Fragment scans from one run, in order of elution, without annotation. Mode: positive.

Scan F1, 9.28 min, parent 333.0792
Abundant (above 20% of base peak)	183.029 / 197.043 / 177.055 / 168.007
Less abundant (5-20%)	177.084 / 184.034 / 145.031 / 178.055 / 157.074 / 157.107 / 95.048 / 163.052 / 269.165 / 209.043 / 187.082 / 109.100 / 229.123 / 184.114

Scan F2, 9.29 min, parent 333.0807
Abundant (above 20% of base peak)	183.029 / 197.046 / 177.057 / 168.009
Less abundant (5-20%)	184.032 / 145.030 / 198.044 / 137.060 / 169.010 / 163.040 / 187.127
Low abundance (below 5%)	186.008 / 185.067 / 295.168

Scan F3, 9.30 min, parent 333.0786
Abundant (above 20% of base peak)	183.030 / 197.046 / 168.004 / 177.056
Less abundant (5-20%)	145.029 / 184.030 / 163.039 / 198.052
Low abundance (below 5%)	169.012 / 189.081

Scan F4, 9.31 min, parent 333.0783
Abundant (above 20% of base peak)	183.030 / 197.044 / 177.055 / 168.004
Less abundant (5-20%)	145.029 / 163.041 / 184.030 / 198.055
Low abundance (below 5%)	169.011 / 182.016

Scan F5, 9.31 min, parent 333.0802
Abundant (above 20% of base peak)	183.028 / 197.045 / 177.054 / 168.003
Less abundant (5-20%)	145.029 / 163.039 / 184.034 / 182.019
Low abundance (below 5%)	136.016

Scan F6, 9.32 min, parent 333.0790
Abundant (above 20% of base peak)	183.029 / 197.044 / 177.057 / 168.005
Less abundant (5-20%)	145.029 / 182.019 / 163.043 / 184.033 / 198.052 / 169.011 / 178.068
Low abundance (below 5%)	137.057

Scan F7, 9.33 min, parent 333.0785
Abundant (above 20% of base peak)	183.029 / 197.045 / 177.054 / 168.005 / 145.029
Less abundant (5-20%)	184.032 / 163.041 / 182.019 / 169.010
Low abundance (below 5%)	198.049 / 117.033

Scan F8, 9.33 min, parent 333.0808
Abundant (above 20% of base peak)	183.030 / 197.045 / 177.054 / 168.005
Less abundant (5-20%)	145.025 / 163.038 / 184.033 / 149.059 / 150.068 / 198.047 / 182.023 / 117.034 / 178.060 / 169.013
Low abundance (below 5%)	164.043

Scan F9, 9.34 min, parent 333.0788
Abundant (above 20% of base peak)	183.030 / 197.043 / 177.057 / 168.006
Less abundant (5-20%)	145.028 / 184.031 / 163.036 / 198.053 / 182.023

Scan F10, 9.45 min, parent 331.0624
Abundant (above 20% of base peak)	315.054 / 316.052 / 197.044 / 270.052 / 217.055 / 231.073 / 230.056
Less abundant (5-20%)	259.123 / 302.037 / 123.112 / 193.099 / 213.131 / 301.038 / 315.114 / 257.151 / 227.108 / 229.157 / 171.074

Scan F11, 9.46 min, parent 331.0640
Abundant (above 20% of base peak)	315.047 / 316.058 / 239.141 / 229.161 / 270.068 / 185.100 / 201.099 / 197.052 / 211.113 / 171.077
Less abundant (5-20%)	178.025 / 159.080 / 215.108 / 257.156 / 217.054 / 227.118 / 286.052 / 287.061

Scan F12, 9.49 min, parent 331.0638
Abundant (above 20% of base peak)	315.059 / 239.145 / 257.151 / 316.063 / 197.098 / 229.158 / 213.127 / 227.142
Less abundant (5-20%)	197.042 / 227.104 / 269.179 / 270.062 / 184.086 / 211.156 / 213.095 / 187.108 / 207.124 / 211.109

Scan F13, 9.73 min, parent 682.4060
Abundant (above 20% of base peak)	315.195 / 297.185 / 316.198
Low abundance (below 5%)	298.189

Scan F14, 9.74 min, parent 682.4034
Abundant (above 20% of base peak)	315.197 / 297.186
Less abundant (5-20%)	316.199 / 298.189

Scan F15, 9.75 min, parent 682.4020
Abundant (above 20% of base peak)	315.196 / 316.198 / 297.185
Less abundant (5-20%)	298.193
Low abundance (below 5%)	241.118

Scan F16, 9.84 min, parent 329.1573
Abundant (above 20% of base peak)	316.057 / 209.097 / 227.106
Less abundant (5-20%)	165.053 / 201.090 / 229.088 / 183.085 / 269.157 / 251.142 / 211.074 / 109.099 / 226.098 / 243.098 / 213.099 / 317.062 / 69.069 / 95.083 / 215.103

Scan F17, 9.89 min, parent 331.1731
Abundant (above 20% of base peak)	316.055 / 177.090 / 231.138 / 229.124 / 213.123 / 163.077 / 317.058 / 241.120 / 189.088
Less abundant (5-20%)	137.063 / 191.106 / 201.090 / 227.106 / 215.107 / 95.084 / 109.102 / 187.075 / 157.068

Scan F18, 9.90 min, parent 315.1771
Abundant (above 20% of base peak)	137.061 / 149.060 / 241.120 / 121.065 / 213.127 / 229.121 / 231.133 / 161.057 / 177.095 / 215.111 / 95.086 / 189.091 / 163.073 / 279.167 / 81.070 / 195.114 / 107.088 / 223.114

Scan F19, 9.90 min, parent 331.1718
Abundant (above 20% of base peak)	177.092 / 231.136 / 229.122 / 316.059 / 213.128 / 137.060 / 189.091 / 163.076 / 215.104 / 81.069 / 109.100 / 211.112 / 191.108 / 171.083 / 241.132 / 97.066 / 187.077
Less abundant (5-20%)	157.063

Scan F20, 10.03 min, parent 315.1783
Abundant (above 20% of base peak)	137.060 / 149.060 / 177.092 / 231.138 / 213.128 / 161.060 / 189.092 / 229.123 / 121.066 / 81.070 / 153.055 / 177.061 / 163.075 / 159.081 / 215.108 / 241.125 / 191.106 / 97.066

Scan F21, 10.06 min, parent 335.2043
Abundant (above 20% of base peak)	177.091 / 231.138 / 137.059 / 189.089 / 157.065 / 175.074 / 163.076 / 229.121 / 243.139 / 69.070 / 171.080 / 187.079 / 213.126 / 201.091 / 109.102 / 230.123 / 203.111 / 191.108

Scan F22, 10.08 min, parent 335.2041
Abundant (above 20% of base peak)	189.089 / 157.066 / 243.139 / 137.059 / 175.075 / 231.137 / 69.069 / 177.092 / 171.080 / 215.106 / 201.093 / 229.124 / 187.074 / 213.125 / 109.100 / 163.075 / 81.069 / 225.126

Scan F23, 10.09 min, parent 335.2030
Abundant (above 20% of base peak)	189.091 / 175.074 / 157.065 / 177.092 / 243.138 / 137.060 / 69.069 / 201.091 / 171.080 / 163.075 / 231.140 / 215.104 / 229.122 / 187.077 / 81.070 / 109.101 / 211.112 / 299.205

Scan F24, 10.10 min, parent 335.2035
Abundant (above 20% of base peak)	189.091 / 157.065 / 243.140 / 69.070 / 175.077 / 177.092 / 137.060 / 163.076 / 109.101 / 229.122 / 187.075 / 171.080 / 201.092 / 211.112 / 203.109 / 231.136 / 215.109 / 225.130

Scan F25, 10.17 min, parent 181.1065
Abundant (above 20% of base peak)	107.085 / 93.070 / 135.116 / 91.055 / 121.102 / 163.111 / 79.054
Less abundant (5-20%)	95.085 / 121.067 / 81.071 / 119.086 / 105.070 / 77.040 / 139.075 / 145.098 / 69.070 / 69.033 / 135.078

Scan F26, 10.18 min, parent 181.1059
Abundant (above 20% of base peak)	107.086 / 93.070 / 135.115 / 121.101 / 95.086 / 91.056 / 79.055 / 105.071 / 163.113 / 81.070 / 145.101 / 119.085
Less abundant (5-20%)	69.072 / 77.039 / 107.048 / 111.077 / 67.054 / 121.067

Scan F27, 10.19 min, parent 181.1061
Abundant (above 20% of base peak)	107.085 / 93.070 / 121.101 / 135.118 / 95.087 / 79.054 / 91.056 / 105.071 / 163.112 / 119.087
Less abundant (5-20%)	121.065 / 145.103 / 81.070 / 108.088 / 77.040 / 69.070 / 67.054 / 139.075

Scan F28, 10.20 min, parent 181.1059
Abundant (above 20% of base peak)	107.086 / 93.071 / 135.118 / 121.101 / 95.086 / 91.054 / 79.054 / 163.110 / 145.100 / 105.068
Less abundant (5-20%)	81.070 / 69.070 / 121.063 / 77.039 / 119.087 / 139.075 / 109.103 / 111.077

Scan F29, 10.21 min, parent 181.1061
Abundant (above 20% of base peak)	107.086 / 93.070 / 135.117 / 121.100 / 91.054 / 95.087 / 79.053 / 163.113 / 81.069 / 145.102 / 105.070
Less abundant (5-20%)	119.083 / 121.065 / 108.088 / 77.038 / 69.070 / 67.053 / 139.073

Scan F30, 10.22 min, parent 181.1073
Abundant (above 20% of base peak)	107.086 / 93.071 / 121.099 / 135.117 / 91.054 / 95.085 / 79.054 / 105.070 / 81.069 / 145.102 / 121.065 / 163.113 / 67.054 / 119.084
Less abundant (5-20%)	69.069 / 108.087 / 77.037 / 139.075

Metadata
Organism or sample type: Eremophila duttonii
Instrument: micrOTOF-Q II
Study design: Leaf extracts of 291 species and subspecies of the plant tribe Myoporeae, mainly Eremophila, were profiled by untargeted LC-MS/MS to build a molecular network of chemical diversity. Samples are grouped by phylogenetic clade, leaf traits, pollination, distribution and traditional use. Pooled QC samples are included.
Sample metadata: phylogenetic clade: h; setting: eremean; material: leaf extract
Title: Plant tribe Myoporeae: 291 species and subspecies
